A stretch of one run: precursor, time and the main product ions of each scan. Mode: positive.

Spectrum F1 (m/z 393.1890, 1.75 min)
m/z 245.134   100 | 393.188   76 | 229.923   30 | 246.137   10 | 153.069   9 | 103.060   8 | 199.129   6 | 171.944   4 | 109.078   4 | 258.139   4 | 131.052   4 | 247.929   3 | 302.134   3.

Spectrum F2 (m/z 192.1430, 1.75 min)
m/z 105.074   100 | 135.022   35 | 91.060   34 | 103.058   32 | 77.044   28 | 165.985   23 | 102.039   22 | 108.007   19 | 79.058   17 | 122.012   12 | 166.070   12 | 165.071   11 | 176.079   9 | 137.085   9 | 135.053   8 | 67.057   8 | 92.059   7 | 106.081   7.

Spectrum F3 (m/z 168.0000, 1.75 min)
m/z 135.018   100 | 136.027   27 | 168.000   20 | 108.006   18 | 109.015   14 | 90.036   12 | 110.020   12 | 80.052   11 | 124.026   9 | 130.062   8 | 77.043   8 | 92.050   6 | 134.012   5 | 139.060   5 | 115.051   5 | 65.040   5 | 129.083   4 | 141.072   4.

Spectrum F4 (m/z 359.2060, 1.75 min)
m/z 359.206   100 | 211.150   72 | 97.080   47 | 103.059   34 | 212.147   15 | 245.134   12 | 153.070   12 | 107.052   11 | 131.050   11 | 120.082   10 | 79.058   9 | 109.079   8 | 95.062   7 | 98.082   7 | 110.090   7 | 93.077   6 | 199.133   6 | 71.070   6.

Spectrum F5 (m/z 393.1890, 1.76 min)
m/z 245.134   100 | 103.058   83 | 393.188   69 | 97.080   42 | 229.921   41 | 107.053   23 | 131.053   21 | 171.946   19 | 199.128   14 | 109.080   11 | 246.136   10 | 79.058   10 | 105.073   9 | 110.087   7 | 153.072   7 | 247.930   7 | 157.108   7 | 258.139   6.

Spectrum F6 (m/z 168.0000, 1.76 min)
m/z 135.017   100 | 136.026   46 | 109.014   44 | 77.042   32 | 124.026   22 | 108.006   16 | 110.024   11 | 168.001   10 | 90.040   9 | 92.055   8 | 127.058   7 | 128.060   5 | 152.061   5 | 141.062   5 | 138.021   5 | 134.013   5 | 115.058   5 | 87.944   5.

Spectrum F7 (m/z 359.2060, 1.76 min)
m/z 211.150   100 | 359.204   80 | 97.080   65 | 103.058   51 | 107.053   16 | 245.139   14 | 79.058   13 | 212.150   12 | 130.067   11 | 95.064   11 | 70.069   10 | 153.068   10 | 120.088   9 | 109.081   8 | 123.094   8 | 166.073   7 | 98.080   7 | 77.036   7.

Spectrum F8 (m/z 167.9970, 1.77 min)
m/z 135.018   100 | 136.025   41 | 124.024   29 | 109.014   27 | 108.007   24 | 167.997   19 | 128.070   6 | 134.009   5 | 106.998   5 | 91.043   5 | 110.021   4 | 110.001   4 | 153.074   4 | 113.028   4 | 127.056   3.

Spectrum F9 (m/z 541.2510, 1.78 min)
m/z 423.222   100 | 425.238   42 | 229.091   14 | 424.217   13 | 407.221   12 | 91.058   11 | 405.218   8 | 70.064   7 | 423.361   6 | 155.090   5 | 117.074   5 | 297.369   5 | 257.082   4 | 273.078   4 | 149.145   4 | 407.264   4 | 288.159   4 | 140.116   4.

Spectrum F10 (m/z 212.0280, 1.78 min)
m/z 167.999   100 | 135.018   56 | 136.026   35 | 109.014   21 | 165.983   18 | 124.026   17 | 108.006   12 | 169.994   8 | 80.052   7 | 169.003   7 | 122.012   6 | 110.026   5 | 194.014   4 | 102.037   4 | 77.039   4 | 138.966   3.

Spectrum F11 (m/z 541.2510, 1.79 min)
m/z 423.225   100 | 425.240   31 | 424.229   21 | 407.226   17 | 379.193   12 | 257.088   7 | 437.165   5 | 229.094   5 | 439.220   5 | 426.239   5 | 91.061   5 | 392.075   5 | 96.080   4 | 157.074   4 | 300.196   4 | 79.058   4 | 405.216   4 | 237.035   4.

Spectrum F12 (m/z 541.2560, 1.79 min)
m/z 423.223   100 | 425.235   53 | 424.227   33 | 407.229   11 | 273.104   8 | 131.091   8 | 91.059   7 | 259.103   7 | 167.091   6 | 234.105   6 | 426.233   6 | 107.054   6 | 144.095   6 | 93.077   6 | 341.091   6 | 345.177   5 | 86.100   5 | 217.155   5.

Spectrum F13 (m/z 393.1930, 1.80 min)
m/z 229.922   100 | 245.135   75 | 103.058   53 | 97.079   41 | 393.188   28 | 171.943   20 | 131.053   17 | 172.004   15 | 79.058   13 | 247.929   12 | 153.074   12 | 109.082   10 | 107.056   10 | 105.073   8 | 199.133   8 | 246.138   7 | 165.980   7 | 150.917   6.

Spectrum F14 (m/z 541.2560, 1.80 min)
m/z 423.224   100 | 425.242   48 | 424.226   30 | 426.235   18 | 91.059   9 | 119.093   9 | 105.072   8 | 121.067   7 | 190.116   5 | 345.171   5 | 407.230   5 | 267.120   5 | 131.091   5 | 123.081   4 | 379.958   4 | 381.231   4 | 215.170   4 | 229.161   4.

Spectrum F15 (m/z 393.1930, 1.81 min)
m/z 245.134   100 | 103.058   55 | 393.191   41 | 229.921   40 | 97.080   38 | 171.947   32 | 109.081   17 | 247.934   15 | 107.053   14 | 153.071   13 | 150.918   13 | 165.977   12 | 172.002   11 | 91.057   10 | 132.907   10 | 131.054   9 | 197.101   9 | 104.057   7.

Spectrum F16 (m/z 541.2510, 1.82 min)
m/z 423.220   100 | 425.233   30 | 424.229   27 | 407.229   9 | 233.123   6 | 426.233   6 | 190.121   5 | 405.208   4 | 259.097   4 | 379.202   3 | 127.063   3 | 145.065   3.

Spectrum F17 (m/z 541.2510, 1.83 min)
m/z 423.224   100 | 424.213   27 | 424.237   16 | 425.241   15 | 105.072   8 | 426.244   6 | 129.076   4 | 408.226   4 | 131.087   4 | 165.074   4 | 209.104   4 | 217.119   4 | 259.111   4 | 162.090   3 | 93.073   3 | 379.199   3 | 222.107   3 | 132.052   3.

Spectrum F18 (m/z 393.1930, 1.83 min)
m/z 245.135   100 | 103.058   92 | 97.079   86 | 393.189   69 | 79.057   33 | 246.141   33 | 77.044   21 | 91.058   20 | 130.073   19 | 234.157   18 | 93.072   17 | 107.053   17 | 131.056   16 | 154.083   15 | 347.175   15 | 199.127   15 | 212.089   15 | 109.082   14.

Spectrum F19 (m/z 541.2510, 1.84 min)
m/z 423.223   100 | 424.226   31 | 425.235   16 | 131.094   6 | 405.214   4 | 379.198   3 | 119.094   3 | 259.096   3.

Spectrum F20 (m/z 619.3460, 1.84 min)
m/z 314.180   100 | 619.347   78 | 328.154   77 | 315.179   49 | 148.055   19 | 398.243   19 | 204.105   17 | 329.157   16 | 172.075   16 | 132.043   14 | 124.043   14 | 184.081   14 | 245.099   10 | 264.129   10 | 234.129   9 | 107.048   9 | 159.124   9 | 279.130   8.

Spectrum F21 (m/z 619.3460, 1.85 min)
m/z 314.176   100 | 619.343   39 | 328.158   30 | 188.108   18 | 315.185   17 | 396.225   15 | 204.102   13 | 398.236   12 | 310.212   9 | 98.057   9 | 575.360   9 | 329.174   8 | 339.978   8 | 272.154   8 | 359.223   7 | 363.191   7 | 338.187   7 | 348.161   7.

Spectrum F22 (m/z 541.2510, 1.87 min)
m/z 423.222   100 | 229.162   15 | 170.158   14 | 126.130   14 | 121.067   12 | 424.220   11 | 86.103   11 | 424.200   10 | 425.227   10 | 424.238   10 | 115.054   8 | 200.077   8 | 123.095   8 | 87.982   8 | 217.135   8 | 351.107   8 | 105.073   8 | 253.052   7.

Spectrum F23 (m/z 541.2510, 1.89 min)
m/z 423.224   100 | 91.061   27 | 424.206   20 | 424.235   18 | 155.084   17 | 424.221   17 | 136.077   16 | 379.214   14 | 200.077   14 | 70.068   12 | 214.091   11 | 117.074   11 | 105.071   11 | 536.255   10 | 143.085   10 | 229.167   9 | 223.063   9 | 467.755   8.

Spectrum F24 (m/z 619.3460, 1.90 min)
m/z 314.186   100 | 398.244   84 | 603.352   45 | 328.158   36 | 204.104   30 | 156.138   27 | 450.202   24 | 329.160   22 | 185.095   21 | 194.061   19 | 229.151   18 | 619.347   18 | 528.718   18 | 389.004   17 | 575.363   17 | 441.221   17 | 438.260   16 | 258.049   16.

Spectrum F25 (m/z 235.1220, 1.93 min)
m/z 110.073   100 | 93.049   36 | 82.057   28 | 83.063   20 | 81.046   14 | 178.077   12 | 105.075   11 | 103.060   9 | 121.045   9 | 119.073   9 | 84.061   8 | 135.099   7 | 117.069   7 | 154.072   7 | 91.057   7 | 217.121   6 | 137.077   6 | 109.082   6.

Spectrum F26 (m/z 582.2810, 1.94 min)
m/z 407.227   100 | 198.043   66 | 408.234   29 | 363.211   12 | 223.160   9 | 188.113   6 | 136.116   6 | 119.090   6 | 145.104   6 | 253.168   6 | 133.108   5 | 129.075   5 | 147.125   5 | 136.075   5 | 225.171   5 | 271.144   5 | 105.068   4 | 115.056   4.

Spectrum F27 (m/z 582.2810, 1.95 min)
m/z 407.227   100 | 408.234   29 | 198.046   19 | 145.105   6 | 363.205   6 | 143.087   5 | 433.249   4 | 209.135   4 | 97.069   4 | 182.116   4 | 105.073   4 | 262.145   4 | 212.027   3.

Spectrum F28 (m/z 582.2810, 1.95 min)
m/z 407.228   100 | 198.042   21 | 408.234   19 | 363.202   11 | 364.206   10 | 182.117   9 | 155.088   3 | 154.060   3.

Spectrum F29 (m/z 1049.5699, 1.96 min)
m/z 212.242   100 | 278.122   34 | 355.303   29 | 136.080   28 | 202.089   27 | 978.494   24 | 1014.544   23 | 781.436   23 | 213.244   22 | 1032.554   21 | 424.328   19 | 556.386   18 | 925.468   18 | 997.526   17 | 313.297   17 | 368.305   17 | 223.082   17 | 451.341   16.

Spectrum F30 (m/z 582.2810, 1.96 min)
m/z 407.228   100 | 198.042   35 | 408.234   21 | 363.202   8 | 145.106   7 | 136.115   4 | 155.088   3 | 179.111   3 | 197.102   3.

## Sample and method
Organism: Bacillus velezensis and Burkholderia glumae
Mass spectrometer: Xevo G2 Q-Tof
Preparation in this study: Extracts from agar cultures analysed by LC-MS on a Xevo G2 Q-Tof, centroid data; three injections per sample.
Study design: Bacillus velezensis was grown alone and in co-culture with the pathogens Burkholderia glumae, Gaeumannomyces graminis and Rhizoctonia solani on LB or PDA. Extracts from monocultures, co-culture zones and interaction zones were compared with medium blanks to study metabolites produced during antagonism.
Sample: treatment: co-culture with B. glumae; setting: interaction zone
Title: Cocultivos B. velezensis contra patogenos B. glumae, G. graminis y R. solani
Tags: coculture
